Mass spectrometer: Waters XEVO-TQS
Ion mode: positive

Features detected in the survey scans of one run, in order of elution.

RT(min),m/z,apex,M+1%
6.70,249.018,4.3e6,-
6.70,209.188,3.1e6,-
6.70,217.384,2.9e6,-
6.70,74.190,2.7e6,-
6.70,55.552,2.4e6,-
6.72,249.146,4.4e6,-
6.72,248.954,4.2e6,-
6.72,248.890,3.8e6,-
6.72,140.858,3.7e6,-
6.72,249.082,3.6e6,-
6.72,100.256,3.4e6,-
6.72,123.695,3.4e6,-
6.72,143.292,3.2e6,-
6.72,178.834,2.9e6,-
6.73,179.154,4.6e6,-
6.73,178.706,4.5e6,-
6.73,217.192,4.3e6,-
6.73,142.972,4.2e6,-
6.73,179.026,4.2e6,-
6.73,344.298,4.0e6,-
6.73,249.274,3.9e6,-
6.73,99.935,3.6e6,-
6.73,161.223,3.5e6,-
6.73,209.060,3.4e6,-
6.73,128.883,3.4e6,-
6.73,279.434,3.3e6,-
6.73,124.656,3.2e6,-
6.73,216.936,3.0e6,-
6.75,285.389,5.5e6,-
6.75,284.941,4.4e6,-
6.75,178.642,3.8e6,-
6.75,179.346,3.7e6,-
6.75,179.218,3.6e6,-
6.75,198.173,3.4e6,-
6.77,178.770,4.8e6,-
6.77,117.291,3.5e6,-
6.77,183.637,3.4e6,-
6.77,344.363,3.3e6,-
6.77,200.030,3.2e6,-
6.77,140.986,3.0e6,-
6.77,116.010,3.0e6,-
6.77,198.045,2.9e6,-
6.78,560.325,5.7e6,-
6.78,199.198,5.2e6,-
6.78,560.005,5.1e6,-
6.78,372.023,4.8e6,-
6.78,358.001,4.7e6,-
6.78,560.645,3.9e6,-
6.78,179.282,3.5e6,-
6.78,198.878,3.4e6,-
6.78,357.745,3.4e6,-
6.78,149.120,3.2e6,-
6.78,326.946,3.0e6,-
6.78,161.095,2.8e6,-
6.78,217.256,2.8e6,-
6.78,184.469,2.8e6,-
6.78,372.088,2.7e6,-
6.80,560.261,6.0e6,-
6.80,560.389,5.9e6,-
6.80,110.567,5.5e6,-
6.80,358.257,5.2e6,-
6.80,560.581,4.8e6,-
6.80,358.321,4.5e6,-
6.80,559.813,4.5e6,-
6.80,358.065,4.4e6,-
6.80,372.152,3.6e6,-
6.80,199.326,3.4e6,-
6.80,371.767,3.3e6,-
6.80,197.981,3.1e6,-
6.80,147.070,2.9e6,-
6.82,178.898,5.7e6,-
6.82,358.193,3.6e6,-
6.82,73.869,3.2e6,-
6.82,123.759,3.0e6,-
6.82,115.754,3.0e6,-
6.82,141.819,2.7e6,-
6.83,140.730,4.3e6,-
6.83,128.498,4.2e6,-
6.83,181.651,4.0e6,-
6.83,177.809,3.5e6,-
6.83,148.671,3.2e6,-
6.83,115.818,3.1e6,-
6.85,148.863,3.9e6,-
6.85,171.277,2.4e6,-
6.87,160.903,3.2e6,-
6.87,199.774,2.9e6,-
6.87,134.006,2.6e6,-
6.87,170.765,2.3e6,-
6.88,198.942,3.6e6,-
6.88,142.651,3.2e6,-
6.88,170.957,2.5e6,-
6.90,521.654,5.4e6,-
6.90,149.055,3.9e6,-
6.90,157.509,3.5e6,-
6.90,177.041,3.5e6,-
6.90,148.927,3.4e6,-
6.90,161.223,3.0e6,-
6.90,199.710,2.9e6,-
6.90,179.346,2.8e6,-
6.92,521.526,5.2e6,-
6.92,99.231,3.4e6,-
6.92,166.602,3.3e6,-
6.92,188.888,3.0e6,-
6.92,181.844,3.0e6,-
6.93,180.435,4.1e6,-
6.93,182.228,3.4e6,-
6.93,216.872,3.4e6,-
6.93,86.742,3.3e6,-
6.93,99.167,3.2e6,-
6.93,182.996,3.2e6,-
6.93,160.839,3.1e6,-
6.93,181.972,2.9e6,-
6.93,173.967,2.9e6,-
6.93,216.744,2.4e6,-
6.95,97.758,3.7e6,-
6.95,251.964,3.2e6,-
6.95,121.262,3.1e6,-
6.95,181.908,2.9e6,-
6.95,125.296,2.6e6,-
6.95,177.105,2.3e6,-
6.97,87.255,5.0e6,-
6.97,199.902,3.6e6,-
6.97,183.060,3.5e6,-
6.97,183.124,2.8e6,-
6.97,170.893,2.8e6,-
6.97,73.677,2.6e6,-
6.97,279.498,2.3e6,-
6.98,605.398,5.5e6,-
6.98,86.806,4.4e6,-
6.98,605.782,3.3e6,-
6.98,128.819,3.1e6,-
6.98,176.977,2.9e6,-
6.98,605.718,2.8e6,-
6.98,142.587,2.8e6,-
7.00,387.967,3.9e6,-
7.00,217.320,3.3e6,-
7.00,122.286,3.3e6,-
7.00,142.075,2.7e6,-
7.00,142.203,2.6e6,-
7.00,329.059,2.5e6,-
7.02,86.678,4.9e6,-
7.02,143.164,4.1e6,-
7.02,199.262,4.0e6,-
7.02,97.886,3.2e6,-
7.02,115.690,3.0e6,-
7.02,143.804,2.5e6,-
7.03,388.351,5.0e6,-
7.03,388.287,4.5e6,-
7.03,388.095,4.0e6,-
7.03,388.223,3.5e6,-
7.03,387.903,3.4e6,-
7.03,158.533,3.2e6,-
7.03,388.479,3.2e6,-
7.03,146.814,3.2e6,-
7.03,416.395,3.1e6,-
7.03,146.686,3.1e6,-
7.03,200.222,2.8e6,-
7.03,328.995,2.5e6,-
7.05,388.031,4.2e6,-
7.05,166.730,4.0e6,-
7.05,115.754,4.0e6,-
7.05,326.754,3.6e6,-
7.07,402.501,6.1e6,-
7.07,98.078,4.3e6,-
7.07,182.036,3.9e6,-
7.07,416.075,3.9e6,-
7.07,416.267,3.9e6,-
7.07,73.998,3.4e6,-
7.07,416.203,3.4e6,-
7.07,116.010,3.1e6,-
7.08,178.129,4.3e6,-
7.08,86.935,4.1e6,-
7.08,124.144,4.0e6,-
7.08,121.710,3.7e6,-
7.08,117.547,3.6e6,-
7.08,120.749,3.6e6,-
7.08,115.946,3.5e6,-
7.10,112.104,4.9e6,-
7.10,181.523,3.7e6,-
7.10,117.099,3.4e6,-
7.10,182.932,3.2e6,-
7.10,200.286,2.6e6,-
7.12,55.745,4.3e6,-
7.12,97.822,4.1e6,-
7.12,217.000,3.4e6,-
7.12,216.936,3.1e6,-
7.12,157.381,3.1e6,-
7.12,55.552,2.5e6,-
7.13,648.933,3.7e6,-
7.13,120.685,3.5e6,-
7.13,177.169,3.0e6,-
7.13,160.775,2.9e6,-
7.13,73.869,2.7e6,-
7.15,648.677,6.0e6,-
7.15,648.741,4.7e6,-
7.15,648.805,4.4e6,-
7.15,125.040,4.0e6,-
7.15,251.900,3.6e6,-
7.15,329.251,3.1e6,-
7.17,159.238,5.0e6,-
7.17,167.051,4.4e6,-
7.17,116.074,3.7e6,-
7.17,98.655,3.5e6,-
7.17,329.379,3.2e6,-
7.17,159.302,3.0e6,-
7.17,73.741,2.7e6,-
7.17,97.950,2.5e6,-
7.17,268.100,2.4e6,-
7.18,199.838,2.9e6,-
7.18,141.947,2.8e6,-
7.20,216.872,4.6e6,-
7.20,165.770,4.0e6,-
7.20,217.192,3.9e6,-
7.20,123.759,3.2e6,-
7.20,116.010,3.0e6,-
7.20,217.320,3.0e6,-
7.20,216.744,2.8e6,-
7.22,328.739,3.2e6,-
7.22,171.213,3.0e6,-
7.22,141.883,2.9e6,-
7.24,128.883,3.8e6,-
7.24,166.923,3.7e6,-
7.24,165.578,3.6e6,-
7.24,161.159,3.3e6,-
7.24,195.164,3.1e6,-
7.24,144.381,3.0e6,-
7.24,124.336,2.9e6,-
7.25,189.080,5.6e6,-
7.25,609.687,5.4e6,-
7.25,609.623,4.9e6,-
7.25,140.474,4.2e6,-
7.25,142.908,4.1e6,-
7.25,122.286,4.1e6,-
7.25,609.751,4.0e6,-
7.25,121.134,3.9e6,-
7.25,609.943,3.9e6,-
7.25,279.498,3.6e6,-
7.25,99.231,3.3e6,-
7.25,432.210,3.3e6,-
7.25,140.922,3.1e6,-
7.25,251.835,2.7e6,-
7.27,188.696,3.8e6,-
7.27,183.060,3.4e6,-
7.27,432.146,3.2e6,-
7.27,122.350,3.1e6,-
7.27,176.977,3.0e6,-
7.27,177.041,2.4e6,-
7.29,446.680,4.6e6,-
7.29,432.274,3.5e6,-
7.29,120.685,3.5e6,-
7.29,158.405,3.2e6,-
7.29,133.750,3.0e6,-
7.30,692.660,5.6e6,-
7.30,142.780,3.7e6,-
7.30,116.907,2.7e6,-
7.32,189.272,5.7e6,-
7.32,121.262,3.7e6,-
7.32,692.980,3.5e6,-
7.32,252.156,3.2e6,-
7.34,166.794,3.6e6,-
7.34,216.872,2.9e6,-
7.34,123.823,2.9e6,-
7.34,140.730,2.9e6,-
7.35,110.567,5.4e6,-
7.35,329.187,4.3e6,-
7.35,184.405,3.6e6,-
7.35,134.070,2.6e6,-
7.37,199.006,5.1e6,-
7.37,143.292,4.8e6,-
7.37,97.822,3.4e6,-
7.37,199.262,3.4e6,-
7.37,199.134,3.0e6,-
7.37,198.878,3.0e6,-
7.37,198.814,2.9e6,-
7.39,150.528,4.8e6,-
7.39,142.844,3.8e6,-
7.39,171.085,3.6e6,-
7.39,199.838,3.5e6,-
7.39,216.808,3.0e6,-
7.40,159.110,4.7e6,-
7.40,326.562,4.4e6,-
7.40,327.394,4.1e6,-
7.40,653.670,3.8e6,-
7.40,183.637,3.6e6,-
7.40,55.616,3.5e6,-
7.40,161.031,3.4e6,-
7.40,251.964,3.3e6,-
7.40,130.163,2.9e6,-
7.40,116.138,2.9e6,-
7.42,653.286,5.6e6,-
7.42,55.681,5.2e6,-
7.42,166.026,4.7e6,-
7.42,129.139,4.1e6,-
7.42,133.622,4.0e6,-
7.42,183.381,3.1e6,-
7.44,110.695,4.8e6,-
7.44,736.386,4.2e6,-
7.44,328.675,3.8e6,-
7.44,134.134,2.4e6,-
7.45,212.005,5.7e6,-
7.45,166.218,5.2e6,-
7.45,152.706,4.6e6,-
7.45,152.962,4.3e6,-
7.45,736.194,3.9e6,-
7.45,199.902,3.0e6,-
7.47,212.454,6.0e6,-
7.47,211.749,5.9e6,-
7.47,252.092,4.6e6,-
7.47,97.950,3.6e6,-
7.47,181.523,3.5e6,-
7.47,152.898,3.3e6,-
7.47,125.296,2.9e6,-
7.49,490.730,5.9e6,-
7.49,489.770,5.7e6,-
7.49,188.760,4.3e6,-
7.50,153.154,3.8e6,-
7.50,217.320,3.4e6,-
7.50,200.222,2.6e6,-
7.52,189.144,5.6e6,-
7.52,123.951,3.1e6,-
7.54,158.085,4.6e6,-
7.54,142.780,4.1e6,-
7.54,152.834,3.9e6,-
7.54,212.518,3.7e6,-
7.54,149.504,3.6e6,-
7.54,55.681,3.5e6,-
7.55,695.861,5.9e6,-
7.55,188.952,5.5e6,-
7.55,189.400,5.5e6,-
7.55,159.046,4.7e6,-
7.55,697.461,4.3e6,-
7.55,278.602,4.3e6,-
7.55,357.233,3.9e6,-
7.55,357.489,3.4e6,-
7.55,124.079,3.2e6,-
7.55,121.966,3.0e6,-
7.57,165.706,4.7e6,-
7.57,173.583,4.3e6,-
7.57,133.878,4.3e6,-
7.57,160.967,4.1e6,-
7.57,98.591,3.2e6,-
7.59,128.498,4.9e6,-
7.59,149.055,4.4e6,-
7.59,211.685,3.9e6,-
7.59,143.228,3.6e6,-
7.59,171.277,3.5e6,-
7.60,182.612,5.5e6,-
7.60,182.740,4.2e6,-
7.60,216.808,4.1e6,-
7.60,124.208,4.1e6,-
7.60,183.445,4.0e6,-
7.62,183.316,4.8e6,-
7.62,55.873,4.6e6,-
7.62,181.587,4.1e6,-
7.62,97.886,3.5e6,-
7.62,142.908,3.4e6,-
7.62,150.592,3.4e6,-
7.62,143.100,3.2e6,-
7.62,161.287,3.0e6,-
7.62,345.003,2.7e6,-
7.62,123.887,2.5e6,-
7.64,216.936,4.7e6,-
7.64,166.794,4.7e6,-
7.64,165.834,4.2e6,-
7.64,167.371,4.0e6,-
7.64,158.533,3.4e6,-
7.64,161.223,3.1e6,-
7.64,216.680,2.6e6,-
7.65,166.859,5.9e6,-
7.65,183.637,4.4e6,-
7.65,188.696,4.4e6,-
7.65,134.134,4.2e6,-
7.65,182.932,4.0e6,-
7.65,117.547,3.8e6,-
7.65,133.622,3.5e6,-
7.65,160.839,3.4e6,-
7.65,292.817,2.6e6,-
7.67,189.208,5.2e6,-
7.67,217.256,4.8e6,-
7.67,56.129,4.7e6,-
7.67,182.804,4.4e6,-
7.67,158.277,4.3e6,-
7.67,183.381,4.2e6,-
7.67,217.000,4.2e6,-
7.67,217.128,4.1e6,-
7.67,217.064,4.0e6,-
7.67,166.026,3.9e6,-
7.67,134.262,3.9e6,-
7.67,199.198,3.9e6,-
7.67,97.822,3.5e6,-
7.69,740.355,4.6e6,-
7.69,121.902,3.8e6,-
7.69,133.750,3.4e6,-
7.69,606.038,2.9e6,-
7.70,167.243,4.4e6,-
7.70,152.962,4.0e6,-
7.70,153.090,3.9e6,-
7.70,165.578,3.7e6,-
7.70,609.623,3.1e6,-
7.72,345.195,4.6e6,-
